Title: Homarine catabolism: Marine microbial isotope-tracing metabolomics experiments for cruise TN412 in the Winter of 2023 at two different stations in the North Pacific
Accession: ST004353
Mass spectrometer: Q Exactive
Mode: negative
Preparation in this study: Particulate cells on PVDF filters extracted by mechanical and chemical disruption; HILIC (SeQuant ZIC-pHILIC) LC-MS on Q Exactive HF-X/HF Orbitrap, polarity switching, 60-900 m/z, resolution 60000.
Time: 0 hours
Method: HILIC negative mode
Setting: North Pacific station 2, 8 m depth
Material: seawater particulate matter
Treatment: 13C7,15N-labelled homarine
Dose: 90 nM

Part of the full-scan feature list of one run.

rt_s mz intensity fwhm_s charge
1158 215.010 5.6e4 49 -
1159 61.004 5.5e4 22 -
1160 187.098 4.2e4 7 -
1163 164.057 5.7e4 27 -
1163 131.082 4.5e4 16 -
1163 124.059 4.2e4 29 -
1164 93.033 1.9e5 61 -
1164 114.019 1.4e5 83 -
1164 117.020 1.2e5 19 -
1164 164.939 5.3e4 17 -
1164 137.071 5.3e4 20 -
1164 91.012 4.8e4 8 -
1164 201.089 4.8e4 29 -
1164 149.071 4.6e4 10 -
1164 206.068 4.2e4 33 -
1164 170.047 3.9e4 21 -
1165 239.105 4.8e4 16 -
1165 173.104 1.4e5 20 -
1165 61.027 6.0e4 25 -
1165 272.924 5.9e4 74 -
1165 189.041 4.7e4 17 -
1165 153.030 4.4e4 37 -
1165 226.917 4.3e4 12 -
1167 124.014 3.9e4 19 -
1168 61.017 2.4e5 11 -
1168 80.000 4.1e4 11 -
1168 151.039 3.9e4 13 -
1169 125.071 5.6e4 25 -
1169 144.019 5.6e4 30 -
1169 263.912 4.7e4 25 -
1169 131.060 4.3e4 15 -
1170 119.048 4.7e4 47 -
1170 69.016 4.6e4 19 -
1171 166.952 6.0e4 30 -
1171 250.922 5.5e4 14 -
1172 96.032 5.6e4 23 -
1172 258.944 4.7e4 16 -
1172 122.054 4.4e4 44 -
1172 176.065 4.3e4 41 -
1173 146.035 1.9e5 99 -
